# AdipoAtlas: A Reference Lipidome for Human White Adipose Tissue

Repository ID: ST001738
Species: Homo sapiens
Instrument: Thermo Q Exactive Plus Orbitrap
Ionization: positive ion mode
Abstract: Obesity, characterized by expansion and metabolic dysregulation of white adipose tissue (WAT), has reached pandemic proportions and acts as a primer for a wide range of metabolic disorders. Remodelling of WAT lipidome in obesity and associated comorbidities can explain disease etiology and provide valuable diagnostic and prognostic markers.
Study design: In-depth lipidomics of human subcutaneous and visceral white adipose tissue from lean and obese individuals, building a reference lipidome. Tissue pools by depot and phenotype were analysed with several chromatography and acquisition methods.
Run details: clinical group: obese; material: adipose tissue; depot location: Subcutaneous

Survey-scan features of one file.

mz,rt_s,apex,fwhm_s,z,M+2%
159.030,2,1.2e6,2,-,-
177.113,2,4.4e5,2,-,-
154.097,2,4.2e5,8,-,-
204.124,2,3.2e5,4,-,-
203.032,3,1.0e6,2,-,-
151.012,3,9.8e5,3,-,-
157.170,3,7.8e5,2,-,-
151.098,3,6.0e5,2,-,-
162.006,3,5.3e5,2,-,-
205.028,3,4.0e5,2,-,-
152.948,3,3.6e5,4,-,-
324.217,3,2.9e5,3,-,-
322.259,3,2.9e5,3,-,-
170.165,3,2.7e5,2,-,-
243.243,3,2.3e5,2,-,-
164.001,3,2.3e5,2,-,-
184.181,3,7.1e5,3,-,-
183.149,3,5.3e5,3,-,-
155.118,4,6.7e5,3,-,-
185.165,4,4.2e5,3,-,-
160.987,4,4.0e5,3,-,-
237.946,4,3.5e5,3,-,-
219.899,4,2.9e5,3,-,-
221.897,4,2.7e5,3,-,-
220.024,4,2.5e5,3,-,-
239.944,4,2.5e5,3,-,-
164.967,4,7.5e5,3,-,-
411.780,4,3.5e5,5,-,-
413.778,5,5.6e5,4,-,-
415.776,5,4.0e5,4,-,-
253.900,5,3.0e5,6,-,-
502.711,5,2.6e5,4,-,-
176.983,5,2.5e6,26,-,-
218.009,5,9.4e5,23,-,-
162.993,5,3.8e5,11,-,-
176.023,6,1.2e6,9,-,-
210.058,6,8.2e5,4,-,-
179.978,6,3.9e5,26,-,-
151.098,7,1.6e6,6,1,-
163.098,7,1.2e6,6,-,-
165.113,7,1.1e6,4,-,-
192.124,7,7.1e5,6,1,-
176.093,7,4.4e5,6,-,-
165.077,7,3.3e5,7,-,-
161.082,7,3.2e5,6,-,-
214.095,7,3.2e5,13,-,-
152.118,7,2.9e5,10,-,-
217.119,7,2.8e5,6,-,-
181.108,7,2.5e5,8,-,-
159.016,7,2.8e5,26,-,-
201.002,7,2.6e5,5,-,-
307.096,7,2.4e5,6,-,-
180.124,8,4.3e5,4,-,-
179.129,8,3.7e5,4,-,-
204.124,8,3.2e5,4,-,-
233.151,8,2.5e5,11,-,-
177.055,8,7.9e5,14,-,-
210.058,9,1.0e6,5,-,-
171.149,10,6.4e5,22,-,-
160.970,10,3.4e5,29,1,-
164.967,10,8.8e5,6,-,-
223.096,11,4.6e5,13,-,-
204.124,11,2.3e5,2,-,-
160.973,11,3.9e5,26,1,-
232.119,11,3.8e5,29,-,-
163.968,11,3.7e5,26,-,-
163.133,11,3.4e5,30,-,-
162.969,12,1.8e6,4,-,-
202.994,12,1.8e6,10,-,-
176.023,12,1.2e6,7,-,-
161.968,12,1.1e6,13,-,-
214.084,12,3.2e5,8,-,-
165.965,12,2.7e5,25,-,-
297.942,12,2.4e5,23,-,-
201.072,12,1.3e6,26,1,16
201.002,13,3.6e5,8,-,-
185.059,13,3.0e5,22,-,-
158.154,14,1.2e6,11,1,-
187.004,14,2.9e5,5,-,-
322.956,14,2.7e5,22,-,-
165.113,15,1.0e6,3,-,-
163.098,15,9.4e5,7,-,-
178.109,15,7.5e5,4,-,-
190.109,15,6.0e5,5,-,-
204.124,15,3.6e5,4,-,-
206.140,15,3.4e5,5,-,-
315.964,15,2.3e5,23,-,-
164.093,15,2.3e5,14,-,-
231.135,15,2.3e5,11,-,-
202.000,15,1.0e6,31,-,-
219.135,15,3.0e5,11,-,-
174.957,16,4.0e5,19,-,-
158.978,17,8.8e5,16,1,-
210.058,17,1.2e6,8,-,-
201.002,17,3.1e5,7,-,-
170.129,17,2.9e5,26,-,-
202.994,18,2.0e6,8,1,6
165.051,18,2.0e6,21,-,-
158.154,18,1.3e6,9,-,-
320.958,18,5.5e5,22,-,-
